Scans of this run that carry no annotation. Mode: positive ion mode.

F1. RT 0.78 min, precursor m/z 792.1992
365.105 100
444.061 51
450.079 55
450.108 24
639.114 4

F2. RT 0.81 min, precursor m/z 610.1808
73.050 3
106.051 4
147.071 23
266.996 28
267.016 25
281.041 13
281.048 19
355.071 100

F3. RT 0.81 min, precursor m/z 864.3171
127.039 4
145.051 8
163.057 34
181.074 9
289.090 11
325.114 100

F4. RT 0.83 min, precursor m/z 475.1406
85.028 19
99.041 5
127.044 36
145.048 32
163.058 40
325.109 95
360.147 100
360.173 40

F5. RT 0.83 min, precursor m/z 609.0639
106.052 6
163.057 8
183.954 14
303.984 5
321.049 11
346.005 26
365.106 100
444.062 3
466.050 87
466.071 10
528.039 14
529.047 89

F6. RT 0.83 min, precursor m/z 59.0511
41.041 3
42.011 12
43.021 100
44.026 7
59.048 13

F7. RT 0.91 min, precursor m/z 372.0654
46.070 13
73.048 68
74.050 23
98.982 10
133.014 5
176.905 11
223.941 9
250.968 16
251.963 26
251.982 13
266.022 30
266.990 17
267.007 20
267.017 10
268.000 100
268.978 3
282.051 34
356.069 87

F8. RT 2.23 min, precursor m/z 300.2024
45.037 100
89.061 69
133.080 16
133.093 5
177.116 36
239.063 28
283.174 57

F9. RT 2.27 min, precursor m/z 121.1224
41.042 82
43.057 100
61.068 3
77.040 9
79.942 4
80.051 5
103.054 4

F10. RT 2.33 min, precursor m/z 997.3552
177.078 84
178.081 11
561.223 75
997.343 100

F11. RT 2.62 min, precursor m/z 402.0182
58.068 3
132.101 100
154.985 4
190.960 8
190.970 8
310.095 4
321.059 4
322.066 16
327.073 4
402.018 33

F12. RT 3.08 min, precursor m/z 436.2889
43.022 2
46.067 1
71.085 1
87.044 36
149.022 5
157.086 2
167.035 1
168.073 1
181.054 1
350.251 11
436.288 100

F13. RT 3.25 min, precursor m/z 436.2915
43.020 2
46.067 3
71.088 2
87.044 40
136.037 2
149.026 4
179.036 2
251.104 1
350.253 13
400.141 2
401.168 2
436.289 100

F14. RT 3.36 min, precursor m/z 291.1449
46.069 7
59.052 16
77.044 8
84.960 18
87.043 18
100.994 5
101.060 100
107.073 6
109.069 7
112.991 14
119.072 18
120.083 20
140.913 8
141.066 8
142.065 6
147.118 9
163.134 5
228.163 8
231.906 18
245.107 13
274.212 75

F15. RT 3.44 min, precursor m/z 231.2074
46.068 100
67.057 20
68.056 5
71.050 7
77.040 12
81.072 12
84.959 16
85.066 13
101.948 14
112.990 9
133.105 22
151.112 10
169.133 4

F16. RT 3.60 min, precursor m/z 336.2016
46.068 100
69.036 9
71.953 5
84.962 24
130.160 16
131.081 13
139.008 3
144.991 3
186.879 8
230.031 8
247.055 9
261.104 9
290.100 7
295.194 5
318.067 20

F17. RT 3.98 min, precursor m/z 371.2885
46.067 4
73.048 63
83.050 5
111.042 4
129.052 5
135.083 6
147.071 6
149.045 6
206.996 4
222.937 6
237.160 3
247.115 4
248.988 6
250.967 29
251.957 6
255.175 5
266.998 100
267.996 7
281.053 33
290.207 8
308.218 9
353.190 5
355.069 71
356.064 4

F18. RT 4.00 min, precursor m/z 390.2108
46.068 45
73.047 31
80.049 9
80.055 6
121.064 4
133.065 29
149.017 4
155.069 4
157.105 12
187.108 18
189.090 9
266.995 33
267.994 22
268.989 11
268.996 46
291.128 11
301.072 6
327.242 18
355.069 100
357.055 9
357.079 22
372.036 6
372.150 38
373.130 13
373.184 6

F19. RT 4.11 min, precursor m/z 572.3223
144.081 3
186.128 9
214.122 12
464.234 3
464.252 4
467.232 6
482.253 100
483.267 3
500.285 4
536.297 11
554.305 7
572.323 26

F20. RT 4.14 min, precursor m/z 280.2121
46.068 34
57.071 6
65.042 4
84.964 7
117.935 3
121.025 9
122.029 7
135.953 5
149.023 100
150.027 87

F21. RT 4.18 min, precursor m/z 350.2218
46.068 100
72.084 16
84.959 13
100.112 10
108.054 40
133.061 11
156.887 12
245.048 45

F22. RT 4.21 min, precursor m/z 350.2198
46.067 27
134.068 23
162.118 100
255.142 94
332.238 36

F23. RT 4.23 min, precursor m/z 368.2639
46.068 100
79.054 7
84.964 17
89.065 7
101.061 64
101.951 15
116.059 16
119.061 16
127.074 13
149.092 18
164.019 19
171.080 10
171.118 20
212.089 16
220.877 6
269.085 18
315.200 27
323.153 13
333.172 61
350.170 35
368.263 36

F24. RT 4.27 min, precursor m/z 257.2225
46.064 17
46.069 100
68.985 21
69.073 21
81.073 23
84.960 12
105.066 26
119.088 9
121.096 37
149.136 82
212.161 74

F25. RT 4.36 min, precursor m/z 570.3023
86.101 7
147.067 18
160.079 56
163.074 9
212.103 64
225.114 33
229.119 22
230.121 100
254.083 47
255.099 35
395.064 44
517.325 67

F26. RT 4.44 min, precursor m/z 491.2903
130.064 71
131.090 9
132.082 18
147.046 3
171.121 10
185.079 5
201.164 11
207.115 15
213.127 11
215.139 15
225.086 15
239.136 8
269.190 61
308.205 18
326.210 37
342.198 7
362.234 15
367.179 10
413.101 5
437.274 48
455.268 93
473.184 17
473.290 100
473.326 17
491.283 74

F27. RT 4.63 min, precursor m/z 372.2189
46.068 6
73.048 14
74.047 5
163.066 12
206.082 81
266.025 22
267.003 10
268.000 50
356.062 9
356.080 3
372.220 100

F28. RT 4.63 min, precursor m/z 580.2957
46.070 12
69.039 3
177.055 8
259.128 3
301.144 13
363.170 17
431.178 8
580.296 100

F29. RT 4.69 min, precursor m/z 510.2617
119.085 17
130.066 45
131.067 12
132.077 10
159.091 49
160.082 13
173.127 22
186.077 23
209.136 16
230.146 9
271.201 17
292.155 10
306.170 11
307.179 11
308.197 24
324.190 11
326.204 14
429.265 12
435.236 9
439.277 28
455.269 26
457.257 45
457.277 64
475.232 10
475.282 100
475.307 23
493.290 30
501.255 10

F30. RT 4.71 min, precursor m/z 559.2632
130.068 20
279.180 7
523.255 100
541.235 66
541.265 56
541.293 41

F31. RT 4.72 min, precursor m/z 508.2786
46.069 3
130.066 32
132.081 4
159.091 14
167.062 3
174.093 7
185.072 13
188.106 5
212.108 4
213.129 3
251.180 9
269.192 20
296.196 4
305.161 6
306.185 7
307.188 6
308.201 13
324.198 15
326.211 9
333.205 4
344.226 5
359.215 12
413.253 3
437.258 34
455.268 94
473.282 100
491.289 25
508.271 8

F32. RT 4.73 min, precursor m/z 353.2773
46.068 8
101.951 11
109.097 12
121.102 100

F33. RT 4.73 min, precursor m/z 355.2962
46.067 26
73.050 43
81.070 5
91.057 17
109.097 9
121.100 32
123.081 13
131.077 20
137.058 7
145.103 28
147.116 7
151.116 22
173.132 8
177.123 31
179.085 8
239.177 54
266.996 76
275.203 34
292.227 100
337.100 81

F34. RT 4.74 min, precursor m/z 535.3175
72.085 5
130.066 39
173.075 32
193.121 9
260.085 20
281.047 21
307.177 22
313.215 33
481.273 54
499.280 83
535.318 100

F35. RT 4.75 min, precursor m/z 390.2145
55.057 6
111.046 36
127.074 10
129.057 26
133.067 3
155.072 61
173.074 53
183.095 12
227.121 26
245.140 9
267.005 9
373.159 17
373.185 100
390.216 40

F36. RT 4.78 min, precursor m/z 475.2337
137.061 5
147.043 7
151.069 4
191.036 6
203.102 6
205.123 42
233.084 4
327.088 56
345.089 8
345.098 40
383.152 100
439.208 15
457.202 9
457.211 14
457.230 25

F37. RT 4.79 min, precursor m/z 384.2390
43.021 9
46.066 7
46.073 5
59.052 25
105.069 30
105.079 7
151.075 35
219.112 21
330.182 39
342.213 100

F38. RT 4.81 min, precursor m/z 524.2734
131.087 4
161.055 9
227.103 22
229.119 11
281.075 100
283.055 6
407.249 7
489.269 16

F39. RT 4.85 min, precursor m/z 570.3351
80.051 100
111.084 5
121.067 9
130.061 5
147.045 4
187.146 3
199.104 3
226.180 8
245.154 4
317.156 7
323.093 6
333.196 6
473.266 14
473.284 15
473.303 3
499.292 4
517.307 10
517.327 5
535.325 8
535.334 5
570.339 6

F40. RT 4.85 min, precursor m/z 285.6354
77.037 4
103.053 12
120.983 4
121.990 3
123.005 4
128.046 6
130.064 100
131.075 5
133.028 3
135.006 6
161.028 6
162.990 11
179.034 8
216.033 7
217.047 6
218.041 4
252.068 4

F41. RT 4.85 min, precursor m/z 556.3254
139.115 5
186.133 12
214.123 6
229.132 13
247.253 3
466.263 100
484.283 9
502.316 5
556.324 60

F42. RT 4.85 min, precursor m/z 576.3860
110.069 13
223.152 7
251.156 6
332.219 5
346.225 7
364.234 18
382.177 13
392.238 7
463.297 17
463.331 8
469.237 4
494.215 6
512.213 4
512.235 31
530.244 83
548.395 9
576.381 100

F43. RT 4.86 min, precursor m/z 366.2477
45.041 11
57.075 5
89.061 3
99.044 100
105.071 7
107.047 11
145.061 4

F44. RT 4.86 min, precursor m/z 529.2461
529.235 65
529.255 100
529.289 5
529.306 33

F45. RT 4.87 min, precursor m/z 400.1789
98.973 5
130.061 7
144.041 8
147.975 4
162.994 26
163.003 4
202.013 7
218.047 9
244.061 8
245.081 4
246.079 5
268.067 8
273.162 8
284.079 11
310.112 6
317.134 14
317.147 6
328.122 9
382.167 100

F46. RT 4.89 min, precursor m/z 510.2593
130.066 22
131.069 9
132.081 5
216.141 3
223.115 3
263.108 4
266.171 5
294.134 4
317.142 8
325.198 4
344.212 4
400.173 5
439.257 4
455.269 6
457.276 30
473.288 6
475.284 100
493.305 6
510.261 6

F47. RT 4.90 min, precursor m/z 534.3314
130.061 31
137.101 4
155.069 31
167.071 17
173.081 42
261.089 11
290.086 11
307.091 24
308.095 100
322.116 36
455.278 36
473.279 73
481.253 59
499.267 45

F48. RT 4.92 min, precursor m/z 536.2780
46.070 3
73.048 7
147.065 40
207.069 4
209.083 16
223.062 6
265.018 7
266.174 4
281.051 100
293.135 13
299.066 10
326.972 23
341.021 17
367.106 4
367.133 14
415.037 38
437.277 4
455.256 4
473.286 32
503.101 16
503.118 8
519.120 17

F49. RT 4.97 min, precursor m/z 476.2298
103.058 18
123.116 4
137.064 13
147.048 4
161.056 4
161.064 5
179.070 24
201.057 5
215.074 12
248.079 5
264.067 8
285.077 11
307.093 100
321.094 12
321.118 12
339.119 37
441.179 28
458.324 4
476.236 11

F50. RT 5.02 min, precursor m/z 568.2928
86.102 10
227.107 64
229.110 24
229.137 16
243.209 66
334.238 39
455.227 23
533.255 98
550.264 100

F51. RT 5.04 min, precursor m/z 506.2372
95.047 6
117.070 11
131.084 11
135.077 10
148.049 10
148.059 16
165.132 17
177.053 18
179.066 33
179.077 13
195.037 18
207.064 95
209.081 29
221.152 5
306.181 17
331.179 6
337.104 100
355.115 28
369.133 89
453.275 28
453.337 56
471.180 21
471.261 36
489.292 11

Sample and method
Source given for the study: unidentified soil organisms
Mass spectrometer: TripleTOF 5600
This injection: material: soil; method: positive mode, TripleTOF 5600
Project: Nitrogen deposition soil samples
